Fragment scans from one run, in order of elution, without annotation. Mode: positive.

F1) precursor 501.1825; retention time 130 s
- Strong (30-70%): 110.0412 186.0820 367.2105 375.6899 355.1103 206.0271 328.0934 233.1264 458.9869 171.0941 248.0273 262.1194
- Very strong (>70%): 185.0816 135.1201

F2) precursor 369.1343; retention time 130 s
- Strong (30-70%): 171.1015 264.1966 185.0805 296.0860 323.0919 351.8766 103.0536 139.9962 207.0652 97.0656 147.0659 239.0968
- Very strong (>70%): 366.1345 367.1417

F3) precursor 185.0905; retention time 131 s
- Weak (<10%): 123.0800 165.0876 139.0391 141.9566 141.0887 165.1262 126.0600 155.0662
- Medium (10-30%): 170.0568 110.0383 111.0392
- Strong (30-70%): 154.0618 125.0598
- Very strong (>70%): 153.0549

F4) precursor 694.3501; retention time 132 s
- Strong (30-70%): 130.0632 597.3059 110.0674 402.1589 608.3340 172.0631 216.1170 450.2748
- Very strong (>70%): 536.2385 397.1414 324.1509 256.1087 662.3109 692.7971

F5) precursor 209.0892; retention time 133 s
- Medium (10-30%): 165.0875 193.0885 180.0730
- Strong (30-70%): 194.0558 169.1196 178.0634 151.1082 95.0492 152.0728 131.0806 133.0984
- Very strong (>70%): 192.1012 99.0434 149.0565

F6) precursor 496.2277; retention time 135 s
- Medium (10-30%): 227.0919 317.1229 299.1111 133.0502 154.0616 186.0830 115.0386 125.0593 197.0804 194.0571
- Strong (30-70%): 153.0530 281.0995 209.0795
- Very strong (>70%): 185.0808

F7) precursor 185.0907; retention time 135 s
- Weak (<10%): 127.0388
- Medium (10-30%): 169.0850 155.0672 95.0140 109.0267 111.0422 139.0383 105.0698 170.0519
- Strong (30-70%): 123.0797 154.0614 125.0582 151.0723
- Very strong (>70%): 153.0545

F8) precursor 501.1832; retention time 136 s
- Strong (30-70%): 458.8932 402.1347 260.0567 295.1493 115.0401 426.2380 304.1635 373.1390 160.9876 167.0678 260.1689 271.1451
- Very strong (>70%): 498.1460 499.1624

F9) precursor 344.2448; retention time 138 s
- Weak (<10%): 211.1069 283.1742 247.1292 187.1104 178.1142 106.0392
- Medium (10-30%): 133.0850 177.1111 239.1485 328.2039 164.0795
- Strong (30-70%): 327.2025 105.0341
- Very strong (>70%): 163.0750

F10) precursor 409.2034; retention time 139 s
- Strong (30-70%): 385.0785 334.0885 245.1175 121.0847 354.2006 281.0032 184.0730 307.0871 136.0741 219.1353
- Very strong (>70%): 183.0600 351.0529 299.1941 303.1346

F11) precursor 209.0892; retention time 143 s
- Strong (30-70%): 207.0953 119.0840 107.0843 91.0536 167.1060 165.0885 147.1152 189.1301 105.0312 190.1352
- Very strong (>70%): 123.0802 207.1357 95.0843 149.0952

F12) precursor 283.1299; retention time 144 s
- Medium (10-30%): 223.1031 243.2359 153.1461 265.2525 112.1201 135.0808 105.0372 232.0837 267.1236 245.0676 113.0716 180.0700
- Very strong (>70%): 281.1360 265.1417

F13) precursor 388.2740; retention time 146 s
- Weak (<10%): 207.1418 283.1780 178.1115 309.1942 327.2027 127.0911 195.1155 373.2286 134.0866
- Medium (10-30%): 372.2296 221.1375
- Strong (30-70%): 177.1113 133.0855
- Very strong (>70%): 371.2269

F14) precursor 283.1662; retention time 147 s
- Medium (10-30%): 223.1001 251.0836 205.1234 191.0713 198.0742 281.1007 209.0520 125.0978 173.0399 266.1429 111.0782 154.0925
- Strong (30-70%): 265.1429
- Very strong (>70%): 281.1325

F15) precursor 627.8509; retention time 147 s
- Medium (10-30%): 221.0784 574.2410 366.1358 447.7409 267.1589 578.2791 186.0394 313.1525 481.2209
- Strong (30-70%): 284.1539 110.0737 365.1360 265.1419
- Very strong (>70%): 283.1500

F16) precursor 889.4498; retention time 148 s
- Weak (<10%): 533.7238 843.9297 157.1035 181.0853 339.1130
- Medium (10-30%): 467.1887 284.1535 247.1296 446.2126 193.0862
- Strong (30-70%): 283.1563 266.1455
- Very strong (>70%): 265.1435 445.2078

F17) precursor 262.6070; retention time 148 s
- Medium (10-30%): 207.0988 170.1160 175.0714 177.0887 187.1152 98.9736 129.0744 145.1097 244.1555 116.0832 160.0807 203.1433 225.1526
- Very strong (>70%): 251.0841

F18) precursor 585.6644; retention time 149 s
- Strong (30-70%): 186.1212 171.0788 481.7358 458.2156 577.2711 504.7622 106.0486 283.1490 187.1100 203.0684 386.2498
- Very strong (>70%): 129.1016 189.0885 253.0907

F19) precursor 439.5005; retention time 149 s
- Medium (10-30%): 106.0505 221.0773 430.7233 110.0725 186.1230 435.7260 435.4778 210.1130 129.1037 430.9785 355.1366
- Strong (30-70%): 430.4672
- Very strong (>70%): 435.2234 434.9731

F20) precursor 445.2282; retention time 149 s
- Weak (<10%): 233.0810 243.1353 248.1313 336.7176 227.1264 155.1135 212.1250 239.0630
- Medium (10-30%): 266.1479 189.0920 205.1263 247.1327 267.1445
- Very strong (>70%): 265.1444

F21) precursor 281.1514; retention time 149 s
- Strong (30-70%): 184.0594 251.1257 167.1406 263.1247 264.1320 94.0394 125.0217 161.0659 179.1080 187.1122 138.0948 141.0593 223.1379
- Very strong (>70%): 265.1452

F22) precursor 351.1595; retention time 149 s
- Strong (30-70%): 327.1632 330.6808 159.0735 184.0594 118.0646 271.1779 162.9971 117.0729 130.0763 180.0726 192.0758 322.1777
- Very strong (>70%): 98.9731 182.0793

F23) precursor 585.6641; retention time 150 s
- Strong (30-70%): 352.1611 283.1520 583.3132 323.1682 343.2021 267.1510 494.6840 499.1252
- Very strong (>70%): 129.1047 337.1055 413.2473 481.7390 251.1024 421.1424

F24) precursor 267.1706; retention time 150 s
- Medium (10-30%): 227.1963 213.0178 223.8223 175.0965 172.0864 120.0802 234.1662
- Strong (30-70%): 143.0951 249.1181 265.1024 173.0965 129.0939
- Very strong (>70%): 209.1151 265.1380

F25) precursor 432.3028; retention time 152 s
- Weak (<10%): 327.1923 265.1608 120.0831 266.1709 309.1937 221.1360 430.2196 353.2095 417.2560
- Medium (10-30%): 416.2546 371.2261
- Strong (30-70%): 177.1133 133.0849
- Very strong (>70%): 415.2548

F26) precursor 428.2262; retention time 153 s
- Strong (30-70%): 191.0932 410.1830 221.1354 125.0009 225.1054 301.1921 426.0493 230.1944 102.0509 239.0999 181.0960
- Very strong (>70%): 415.2575 184.0720 104.1059

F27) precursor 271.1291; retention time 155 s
- Medium (10-30%): 248.0321 107.0499 229.2119 168.0596 233.1208
- Strong (30-70%): 165.0700 229.0145 233.0783 253.1507 231.0652 107.0870 243.1105 189.0865
- Very strong (>70%): 247.0283

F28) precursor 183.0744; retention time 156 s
- Weak (<10%): 138.0621 140.0444 141.9607
- Medium (10-30%): 123.0449 112.0191 155.0677 154.0612 125.0581 121.1022 99.0430 165.0888 97.0274
- Strong (30-70%): 170.0567
- Very strong (>70%): 153.0547

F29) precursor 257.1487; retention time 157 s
- Strong (30-70%): 111.0798 223.0940 209.1202 181.1228 239.1224 132.9746 163.1189 139.0765 123.0807 149.0960 159.1212 243.1508 170.0606
- Very strong (>70%): 221.1546

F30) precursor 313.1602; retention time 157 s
- Weak (<10%): 311.1404 237.0875 187.1421 213.0557 225.0788
- Medium (10-30%): 105.0333 295.1340 211.1069 163.1139 277.1270 207.0767 237.1455 227.0616
- Very strong (>70%): 149.0602

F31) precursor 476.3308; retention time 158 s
- Weak (<10%): 221.1395 309.1883 415.2528 265.1633 371.2282 327.2057 283.1750 372.2380 391.1129 267.1555
- Medium (10-30%): 133.0862 460.2835 177.1118
- Very strong (>70%): 459.2785

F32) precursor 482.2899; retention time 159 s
- Strong (30-70%): 209.0807 219.0322 392.1061 97.0283 250.0543 311.0881 344.1576 429.2235 125.0261 167.0686 291.0847 386.8479 399.6507
- Very strong (>70%): 98.9756

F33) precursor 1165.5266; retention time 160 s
- Weak (<10%): 189.0920 421.1862 422.1820 159.0870 424.1796 1116.6042 759.2621
- Medium (10-30%): 250.1178 268.1293 219.1000 429.1656 251.1340
- Very strong (>70%): 249.1118 267.1205

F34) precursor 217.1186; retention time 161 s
- Weak (<10%): 189.0910 201.0905 156.0736 215.1247 157.0162 111.0782 102.0649 101.0607
- Medium (10-30%): 129.0537 199.0980 174.0838
- Strong (30-70%): 111.0446
- Very strong (>70%): 173.0823 155.0701

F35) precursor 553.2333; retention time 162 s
- Weak (<10%): 181.0471 309.1268 499.8986 362.1403 211.0751 223.0941 272.0790 366.1447 406.1721 432.1864
- Medium (10-30%): 338.1093 365.1400 335.1504
- Very strong (>70%): 337.1050

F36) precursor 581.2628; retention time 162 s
- Weak (<10%): 267.1572 527.3165 417.1564 419.1617 339.1460 269.1296 326.1801 338.1085 494.1757
- Medium (10-30%): 366.1403 337.1077 579.2027 167.0722
- Very strong (>70%): 365.1330

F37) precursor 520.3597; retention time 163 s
- Weak (<10%): 221.1383 265.1664 309.1934 337.1086 505.3149 459.2778 353.2146 181.0532 281.1328 267.1199
- Medium (10-30%): 133.0859 504.3082 177.1126
- Very strong (>70%): 503.3062

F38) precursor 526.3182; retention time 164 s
- Strong (30-70%): 265.1024 123.0839 247.0919 337.0984 406.1481 523.2834 251.1529 149.1373 190.1022 314.1975 365.1386 421.1671
- Very strong (>70%): 281.1383 282.1331

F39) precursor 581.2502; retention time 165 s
- Medium (10-30%): 419.1651 337.1638 167.0694 338.1070 265.1392 402.1625 265.1019
- Strong (30-70%): 267.1577 403.1704 233.1198 404.1812 365.1354
- Very strong (>70%): 337.1055 401.1573

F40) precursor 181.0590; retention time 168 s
- Medium (10-30%): 97.9667 171.0678 123.0053 155.0699 172.0708 97.0680 95.0124 115.0123 143.0309
- Strong (30-70%): 154.0579 138.0278 108.0194 165.0889
- Very strong (>70%): 153.0525

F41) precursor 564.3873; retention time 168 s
- Weak (<10%): 549.3416 338.1081 365.1351 265.1621 221.1377 307.1548 249.1088 353.2215
- Medium (10-30%): 548.3334 133.0852 337.1047 177.1107 503.3120
- Very strong (>70%): 547.3308

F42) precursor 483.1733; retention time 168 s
- Weak (<10%): 283.0876 140.0468 199.0621 249.0676 179.0681 283.1719
- Medium (10-30%): 325.0976 151.0399 231.0643 182.0532 343.1022 313.0916 183.0518
- Very strong (>70%): 181.0497

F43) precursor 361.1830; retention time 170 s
- Medium (10-30%): 105.0341 317.1379 189.0889 285.1118 161.0594 212.0809 311.1274 343.1558 226.0638 207.1009 137.0602 167.0707
- Strong (30-70%): 181.0847
- Very strong (>70%): 163.0745

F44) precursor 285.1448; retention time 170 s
- Strong (30-70%): 151.0445 155.1036 98.9394 105.0331 111.0488 195.1078 197.1154 211.0966 105.0759 167.1045 225.0910
- Very strong (>70%): 283.1518 167.0351 265.1346

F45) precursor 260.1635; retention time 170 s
- Strong (30-70%): 125.0971 119.0345 188.0533 189.1173 153.0919 207.0982 186.0555 212.1047 105.0759 120.0432 167.0993
- Very strong (>70%): 160.0594 245.1397 258.1672

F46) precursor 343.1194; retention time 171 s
- Weak (<10%): 283.0785 151.0789 225.1098 222.0737 155.0715 239.1000 137.0546
- Medium (10-30%): 181.0486 341.1885 164.0773 325.0967 326.1084
- Strong (30-70%): 105.0336
- Very strong (>70%): 163.0748

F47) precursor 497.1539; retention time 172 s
- Weak (<10%): 347.1076 297.1476
- Medium (10-30%): 343.1024 337.1028 325.0936 153.0555 199.0616 495.1833 182.0511 151.0353 123.0393 267.1606 326.0894
- Very strong (>70%): 181.0497

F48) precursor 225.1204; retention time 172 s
- Medium (10-30%): 133.1010 121.1008 214.1224 127.1121 142.0655 160.0707 99.0807 139.1099
- Strong (30-70%): 109.1008 191.1417 123.0789 169.1245
- Very strong (>70%): 209.1542 151.1116

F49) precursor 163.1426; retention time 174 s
- Weak (<10%): 105.0333 89.0603 108.0720 102.1009
- Medium (10-30%): 101.0965
- Very strong (>70%): 107.0705

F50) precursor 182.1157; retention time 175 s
- Weak (<10%): 164.1361 154.0735 113.0301 149.0468
- Medium (10-30%): 107.0699
- Very strong (>70%): 163.1329

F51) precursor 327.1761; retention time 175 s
- Weak (<10%): 164.1354 101.0966 296.1419 133.0651 295.1324 181.0505 189.0919 303.2834 291.1627 325.1985
- Medium (10-30%): 137.0601 163.0750
- Strong (30-70%): 107.0704
- Very strong (>70%): 163.1328

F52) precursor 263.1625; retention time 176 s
- Weak (<10%): 143.1066 153.0900 172.1052 182.1079 191.1441
- Medium (10-30%): 189.1129 125.0962 209.1553 246.1399 97.1013 228.1313
- Strong (30-70%): 171.1016
- Very strong (>70%): 227.1279 245.1385

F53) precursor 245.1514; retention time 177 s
- Weak (<10%): 219.0903 207.1433 107.0852 126.0990
- Medium (10-30%): 135.0772 153.0900 172.1052 97.1038 201.0791
- Strong (30-70%): 189.1117 227.1275 214.0791
- Very strong (>70%): 171.1017 125.0957

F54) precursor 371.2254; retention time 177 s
- Weak (<10%): 121.1008 134.1037 135.0781 107.0850 210.1527 173.1327 369.2217
- Medium (10-30%): 192.1470 149.1324 105.0686
- Strong (30-70%): 191.1437 137.0962 209.1537
- Very strong (>70%): 133.1013

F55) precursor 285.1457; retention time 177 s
- Strong (30-70%): 125.0906 137.0928 143.1137
- Very strong (>70%): 205.0835 261.1010 185.0724 133.1053 192.1088 226.1127 105.0698 114.0866 121.0780 236.0963 275.0981

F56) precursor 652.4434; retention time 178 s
- Medium (10-30%): 365.1394 309.1799 133.0851 337.1653 310.1807 211.1096 367.2039 617.3730 650.3377
- Strong (30-70%): 635.3834 636.3881 307.1474
- Very strong (>70%): 337.1048 338.1104

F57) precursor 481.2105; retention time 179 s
- Medium (10-30%): 297.1119 285.1120 122.0367 167.0692 194.0718 215.1444 185.1183 265.0843 433.1598 479.2582 441.1382 227.1333
- Strong (30-70%): 421.1606
- Very strong (>70%): 137.0599

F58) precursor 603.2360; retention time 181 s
- Strong (30-70%): 205.0874 291.1193 415.1532 365.1339 600.1876 245.1555 267.1197 307.1535 218.0883 401.1648 183.0356
- Very strong (>70%): 600.6958 263.1515 209.0481

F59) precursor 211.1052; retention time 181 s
- Strong (30-70%): 133.1031 167.0744 105.0347 106.0401 153.0914 114.0632 191.0685 195.1383 107.0478
- Very strong (>70%): 209.0843 177.0540 149.0580 149.1290 209.1203

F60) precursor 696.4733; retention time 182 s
- Medium (10-30%): 177.1109 309.1913 263.0976 365.1356 310.2063 452.2596 509.2103 172.1047 468.5354
- Strong (30-70%): 133.0839 397.2491 323.1454 227.0646
- Very strong (>70%): 679.4136

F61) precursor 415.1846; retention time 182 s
- Medium (10-30%): 171.0394 259.0600 191.0384 227.1252 246.0719 281.1297 189.0415 229.1084 132.0807
- Strong (30-70%): 263.0797 153.0195 209.0467
- Very strong (>70%): 245.0699 227.0611

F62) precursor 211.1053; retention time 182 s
- Strong (30-70%): 149.1306 133.1039 99.0403 175.1493 181.0879 123.1161 123.0796 193.1601 124.0851 135.0838
- Very strong (>70%): 135.1169 149.0594 137.0971 109.1005

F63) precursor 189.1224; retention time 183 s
- Weak (<10%): 143.1072 135.0782 105.0677 172.1082 136.0890 165.0213 165.0724 126.0979 111.0844
- Medium (10-30%): 107.0856 97.1020 153.0869
- Strong (30-70%): 171.1004
- Very strong (>70%): 125.0959

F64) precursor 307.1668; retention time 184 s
- Strong (30-70%): 289.1388 123.0353 181.0692 250.0731 228.1053 291.1626 137.0569 253.1229 292.1779 252.1653 270.2001 142.0907
- Very strong (>70%): 305.1384 237.0596

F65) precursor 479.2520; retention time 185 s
- Weak (<10%): 149.0596 157.0637
- Medium (10-30%): 187.1111 133.0646 299.1621 131.0494 282.1559 305.1516 161.0957 323.1650 137.0583 331.1553
- Strong (30-70%): 281.1548
- Very strong (>70%): 107.0487

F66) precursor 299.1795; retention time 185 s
- Weak (<10%): 109.0650 277.0935
- Medium (10-30%): 249.1512 133.0623 108.0532 209.1181 167.1029 183.1008 247.1229 257.2469 149.0983
- Strong (30-70%): 267.1608 187.1128
- Very strong (>70%): 107.0488

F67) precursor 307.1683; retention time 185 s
- Strong (30-70%): 109.1107 151.1129 182.0577 213.1222 117.0556 215.0627 243.1165 257.1691 252.0989 207.1358 303.1758 174.9702
- Very strong (>70%): 181.0504 305.1349

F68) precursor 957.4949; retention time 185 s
- Weak (<10%): 300.1672 108.0523 133.0628 161.0959 147.0806 323.1560
- Medium (10-30%): 299.1656 187.1124 318.1781 479.2263 282.1545
- Strong (30-70%): 107.0493 281.1535
- Very strong (>70%): 317.1741

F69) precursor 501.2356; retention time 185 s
- Strong (30-70%): 337.1064 499.2672 107.0486 266.1406 265.1364 338.1078 243.7307 339.1779 178.0663 326.1045 369.1969 498.7342
- Very strong (>70%): 498.6987 498.2017

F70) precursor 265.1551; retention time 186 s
- Medium (10-30%): 190.0965 235.0626
- Strong (30-70%): 263.1219 210.1226 173.0560 173.1208 249.1476 205.0876 137.0940 99.0436 231.1376 109.1003 207.1421
- Very strong (>70%): 209.1167

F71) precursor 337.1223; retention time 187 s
- Medium (10-30%): 335.1519 192.1001 134.9559 277.1829 239.1735 238.0402 105.0651 301.1453 88.0841 169.0947 300.1885 145.0856 193.1021
- Very strong (>70%): 335.1837

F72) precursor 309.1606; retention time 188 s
- Weak (<10%): 149.1299 209.1183 220.1813 228.0879 219.1469 239.0548 121.0442 200.1250 233.1906 273.1235 292.0522
- Medium (10-30%): 307.1512 292.1355
- Very strong (>70%): 291.1339

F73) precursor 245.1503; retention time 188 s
- Medium (10-30%): 170.0761 193.1277 147.1044 173.0988
- Strong (30-70%): 139.1114 119.0865 181.1240 163.1097 209.1169 132.0544 214.0988 185.1133
- Very strong (>70%): 227.1264 121.1022

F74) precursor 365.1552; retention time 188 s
- Strong (30-70%): 167.0714 127.0754 363.4506 145.0737 303.1136 134.0704 234.1054 131.0851 135.0969 322.1668
- Very strong (>70%): 363.2070 248.1380 331.1835 363.1455

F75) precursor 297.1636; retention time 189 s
- Weak (<10%): 279.1286 160.1284 259.1717
- Medium (10-30%): 191.1054 177.0884 257.2446 105.0691 106.0749 295.1487 95.0867 135.0798
- Strong (30-70%): 107.0487 134.0677
- Very strong (>70%): 133.0650

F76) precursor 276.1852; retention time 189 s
- Weak (<10%): 234.1887 247.0668 107.0542 193.0883 230.1620 141.0214 117.0040 205.1233
- Medium (10-30%): 233.1852 183.1389 267.0927 258.0802 257.1364
- Very strong (>70%): 232.1804

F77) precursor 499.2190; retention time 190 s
- Strong (30-70%): 107.0508 496.1681 338.1071 335.1789 497.2657 258.0756 415.1666 183.0937 230.0585 231.1077 382.0330 465.1782
- Very strong (>70%): 337.1055 181.0490

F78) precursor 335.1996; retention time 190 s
- Strong (30-70%): 137.0604 251.1023 235.0067 105.0334 165.0928 217.1293 145.0641 152.1216 253.0627 163.0782 168.0616 171.0914 240.7259
- Very strong (>70%): 149.0598

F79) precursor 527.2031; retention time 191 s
- Weak (<10%): 199.0598 153.0535 154.0612 125.0596 344.1033 365.1379 326.0934 186.0841 183.0537
- Medium (10-30%): 185.0808 343.1030 325.0899 182.0524
- Very strong (>70%): 181.0499

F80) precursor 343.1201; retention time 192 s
- Medium (10-30%): 182.0517 123.0462 137.0592 164.0793 106.0365 155.0724 292.0724 209.1208 308.2166 327.1572
- Strong (30-70%): 325.0907 181.0497 105.0333
- Very strong (>70%): 163.0755

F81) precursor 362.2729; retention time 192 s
- Weak (<10%): 252.2053 164.0783 309.2280
- Medium (10-30%): 269.2092 105.0341 233.1887 327.2325 280.2251 183.1505 234.1855
- Strong (30-70%): 308.2208
- Very strong (>70%): 326.2328 163.0748 251.1999

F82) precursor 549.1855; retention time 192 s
- Weak (<10%): 526.9849 339.1414 366.1429 339.1884 444.6632 176.9906 539.7161 339.0307 443.1969
- Medium (10-30%): 233.0778 338.1088 337.1522 365.1394
- Very strong (>70%): 337.1043

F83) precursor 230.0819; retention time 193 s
- Weak (<10%): 179.0027 197.0153 106.0362 207.0525 213.1051 160.9920 215.0208 117.0010 225.0643
- Medium (10-30%): 212.1002 150.0632
- Strong (30-70%): 211.0963 105.0336
- Very strong (>70%): 149.0596

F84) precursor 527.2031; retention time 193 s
- Weak (<10%): 153.0532 154.0603 182.0530 140.0466 149.0580 275.1012 125.0564 171.0612 344.1060
- Medium (10-30%): 185.0781 325.0907 199.0570
- Strong (30-70%): 343.1047
- Very strong (>70%): 181.0489

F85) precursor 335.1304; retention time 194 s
- Medium (10-30%): 120.0802 160.9952 259.0475 318.1537 329.1494
- Strong (30-70%): 150.0627 319.1855 167.0711 106.0349 105.0290 247.1668 259.0923
- Very strong (>70%): 230.0665 149.0613

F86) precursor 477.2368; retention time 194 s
- Medium (10-30%): 199.0744 267.1547 237.0950 315.1591 223.0720 211.0788 195.0846 373.0979 151.0405 213.0846 219.0779
- Strong (30-70%): 279.1382 298.1537
- Very strong (>70%): 297.1487

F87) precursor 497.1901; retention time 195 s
- Weak (<10%): 211.0601 125.0609 109.0283 170.0555 110.0361 297.1474
- Medium (10-30%): 169.0486 295.0790 337.1031 152.0425 275.0881
- Strong (30-70%): 313.0926 185.0825
- Very strong (>70%): 151.0391

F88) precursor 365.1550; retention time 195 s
- Strong (30-70%): 227.1064 243.0937 127.0731 194.1203 324.0682 123.0432 263.0762 185.1089 193.0469 363.1191 95.0486 165.0648
- Very strong (>70%): 363.1792 165.0897

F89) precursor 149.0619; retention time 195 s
- Weak (<10%): 130.0036 110.0078 107.0540 81.1158 108.0189 147.0779 140.0056 106.0350
- Medium (10-30%): 105.0331
- Very strong (>70%): 149.0590

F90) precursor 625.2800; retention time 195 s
- Medium (10-30%): 266.1457 151.0377 182.0524 199.0568 366.1469 598.2127 623.3151 398.7286 504.2066 610.3900 97.0302
- Strong (30-70%): 343.1007 265.1425
- Very strong (>70%): 181.0493

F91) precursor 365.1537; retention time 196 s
- Strong (30-70%): 284.0845 309.1576 309.2071 105.0718 183.1406 362.8898 194.9939 91.0535 234.1944 251.1986 291.0845
- Very strong (>70%): 363.1751 165.0878 167.0711

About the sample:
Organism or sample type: Homo sapiens
Mass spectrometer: maXis
Preparation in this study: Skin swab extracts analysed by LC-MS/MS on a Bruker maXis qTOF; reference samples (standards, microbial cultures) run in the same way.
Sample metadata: material: skin swab
Study: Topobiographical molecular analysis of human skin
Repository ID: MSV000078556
